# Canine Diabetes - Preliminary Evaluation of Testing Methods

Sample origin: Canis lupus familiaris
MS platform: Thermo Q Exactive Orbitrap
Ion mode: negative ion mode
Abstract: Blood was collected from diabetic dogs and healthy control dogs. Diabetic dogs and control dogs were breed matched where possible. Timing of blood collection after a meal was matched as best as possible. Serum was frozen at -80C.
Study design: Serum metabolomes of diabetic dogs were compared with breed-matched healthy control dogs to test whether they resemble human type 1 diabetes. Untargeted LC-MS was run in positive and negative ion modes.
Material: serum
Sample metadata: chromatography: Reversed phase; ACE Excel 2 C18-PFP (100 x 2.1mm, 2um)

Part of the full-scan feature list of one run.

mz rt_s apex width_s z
258.0644 57 3.3e5 3 -
501.1940 57 3.0e5 2 -
264.1088 57 2.3e5 3 -
126.0310 57 2.2e5 4 -
142.9985 57 2.2e5 5 -
362.0706 57 2.1e5 4 -
348.0598 57 1.7e5 3 -
161.0091 57 1.2e5 7 -
263.0044 57 1.1e5 2 -
274.0908 57 1.1e5 3 -
175.0245 57 8.9e4 4 -
452.0661 57 8.1e4 3 -
264.0620 57 6.6e4 3 -
308.0527 57 5.4e4 5 -
295.0304 57 5.2e4 4 -
146.9934 57 3.6e4 4 -
167.0339 57 3.3e4 2 -
334.1982 58 2.7e5 2 -
99.0086 58 1.5e5 5 -
280.1401 58 1.3e5 3 -
368.0834 58 1.3e5 3 -
247.0630 58 6.8e4 4 -
468.0303 58 6.5e4 3 -
293.0518 58 6.4e4 4 -
111.0088 58 6.2e4 5 -
219.0144 58 5.9e4 3 -
368.1192 58 4.0e4 3 -
285.0703 58 2.9e5 4 1
194.0491 58 2.8e5 3 -
231.0517 58 2.7e5 4 1
155.0462 58 2.7e5 3 -
263.0883 58 1.6e5 4 -
211.0666 58 1.5e5 4 -
217.0462 58 1.2e5 4 -
217.0827 58 1.0e5 4 -
303.0508 58 9.6e4 4 -
229.0827 58 8.2e4 3 -
125.0357 58 7.8e4 4 -
277.9952 58 7.6e4 3 -
171.0775 58 7.4e4 5 -
151.0071 58 6.5e4 4 -
174.0900 58 6.1e4 4 -
79.9565 58 5.1e4 5 -
145.0142 58 4.5e4 6 -
195.0751 58 4.5e4 3 -
131.0825 58 4.2e4 3 -
293.0222 58 4.0e4 3 -
234.0053 58 3.3e4 3 -
102.0194 59 4.3e5 5 -
307.0532 59 2.3e5 3 -
188.0022 59 2.0e5 3 1
278.0628 59 1.9e5 3 -
253.0340 59 1.3e5 3 -
182.0569 59 1.2e5 6 -
231.0121 59 1.0e5 5 -
176.9935 59 6.9e4 5 -
347.0408 59 6.4e4 3 -
309.0683 59 6.3e4 4 -
98.9488 59 6.1e4 5 -
298.9658 59 4.3e4 3 -
118.9655 59 3.2e4 9 -
280.1037 60 2.3e5 3 -
141.0670 60 2.0e5 4 -
124.0075 60 1.8e5 3 -
188.0675 60 1.8e5 3 -
187.0225 60 1.4e5 5 -
370.0989 60 9.5e4 3 -
266.9789 60 7.4e4 3 -
157.8719 60 6.3e4 6 -
201.1357 61 3.7e5 4 -
201.0265 61 2.4e5 4 -
115.0149 61 2.0e5 4 -
158.0206 61 1.7e5 3 -
135.9710 61 1.1e5 2 -
89.0752 61 7.9e4 7 -
155.8743 61 7.9e4 6 -
424.9201 61 5.8e4 36 -
183.0049 61 5.7e4 4 -
88.8988 61 5.7e4 8 -
205.0352 61 5.5e4 5 -
217.0159 61 4.9e4 3 -
139.0150 61 4.4e4 5 -
381.1258 61 3.4e4 3 -
118.0509 62 3.4e5 4 -
197.8079 62 2.8e5 6 -
256.9907 62 2.6e5 4 -
195.8109 62 2.5e5 6 -
190.0721 62 2.1e5 4 -
188.0928 62 1.9e5 3 -
291.0216 62 1.7e5 3 -
199.8050 62 1.4e5 6 -
232.0825 62 6.4e4 3 -
210.0882 62 5.4e4 3 -
394.0740 62 4.8e4 7 -
112.9373 62 4.1e4 4 -
268.9527 62 4.0e4 13 -
258.9857 62 3.9e4 3 -
176.9618 62 3.8e4 13 -
304.0787 62 3.8e4 7 -
136.9097 62 3.3e4 14 -
100.9879 62 1.5e5 19 -
198.9364 62 1.0e5 14 -
178.0639 62 1.0e5 3 -
239.0772 62 8.5e4 4 -
112.0405 62 6.6e4 7 -
171.0412 62 6.0e4 4 -
174.0407 62 5.2e4 5 -
185.0566 62 4.0e4 4 -
152.9585 62 3.0e4 14 -
190.9284 63 2.0e5 13 -
234.0256 63 1.3e5 4 -
146.9386 63 1.3e5 12 -
204.9796 63 1.2e5 13 -
227.1149 63 8.5e4 2 -
275.9814 63 7.7e4 5 -
231.9782 63 5.7e4 13 -
196.9206 63 5.5e4 9 -
164.9567 63 4.3e4 11 -
203.9835 63 3.7e4 6 -
88.9010 63 3.5e4 16 -
115.0037 64 1.8e5 4 -
244.9916 64 9.2e4 3 -
260.0886 64 8.9e4 4 -
255.8221 64 8.9e4 5 -
187.1088 64 8.7e4 3 -
256.0072 64 8.1e4 4 -
212.0174 64 6.7e4 4 -
180.8996 64 6.5e4 18 -
264.9654 64 5.6e4 6 -
158.9786 64 4.3e4 19 -
163.0248 65 3.8e5 4 1
152.9960 65 1.4e5 3 -
257.8193 65 7.4e4 7 -
214.0331 65 6.8e4 3 -
74.0242 65 4.0e4 6 -
258.0229 65 4.0e4 3 -
233.0113 65 3.1e4 4 -
196.0726 66 3.4e5 3 -
293.0812 66 2.2e5 3 -
222.0077 66 1.1e5 4 -
139.0513 66 7.9e4 3 -
236.9686 66 7.6e4 4 -
176.0386 66 7.4e4 4 -
149.0454 66 6.0e4 5 -
192.9789 66 4.1e4 4 -
285.0339 66 4.0e4 2 -
383.0764 66 3.8e4 3 -
241.0445 66 3.7e4 3 -
225.0438 66 4.3e5 3 1
131.0350 66 4.1e5 4 -
247.0934 66 2.2e5 3 -
217.0118 66 1.9e5 3 1
263.0519 66 1.3e5 4 -
84.9903 66 1.3e5 21 -
127.0400 66 3.4e4 8 -
218.9458 67 3.4e5 11 -
191.0197 67 2.7e5 4 -
262.0017 67 2.6e5 4 -
246.0294 67 2.3e5 4 -
148.9546 67 2.2e5 7 -
160.0615 67 2.0e5 3 -
172.9405 67 1.7e5 20 -
132.9950 67 1.7e5 4 -
242.9434 67 1.2e5 11 -
240.9278 67 8.5e4 11 -
158.8468 67 8.4e4 6 -
184.0590 67 8.0e4 3 -
259.9863 67 7.3e4 4 -
270.0096 67 7.1e4 4 -
226.9179 67 6.8e4 11 -
210.9723 67 6.5e4 4 -
170.8708 67 6.5e4 5 -
251.9731 67 6.0e4 4 -
96.0088 67 5.9e4 6 -
172.8679 67 4.8e4 4 -
284.9177 67 4.5e4 10 -
314.0170 67 4.4e4 3 -
131.9986 67 4.2e4 3 -
267.9941 67 4.1e4 4 -
152.9861 67 4.1e4 3 -
176.0563 67 4.1e4 3 -
232.9145 67 4.0e4 12 -
170.9438 67 4.0e4 5 -
172.0616 67 4.0e4 3 -
168.9813 67 3.9e4 3 -
180.9126 67 3.9e4 11 -
138.0309 67 3.8e4 5 -
126.8811 67 3.8e4 3 -
170.8332 67 3.7e4 6 -
241.9443 67 3.3e4 2 -
161.8423 67 3.0e4 4 -
290.0194 67 3.0e4 3 -
180.9733 68 2.3e5 10 -
248.9603 68 2.1e5 3 -
187.0224 68 2.1e5 3 -
193.0174 68 1.9e5 3 -
231.0121 68 1.5e5 4 -
163.0613 68 1.4e5 5 -
152.9785 68 1.0e5 17 -
226.9783 68 9.9e4 2 -
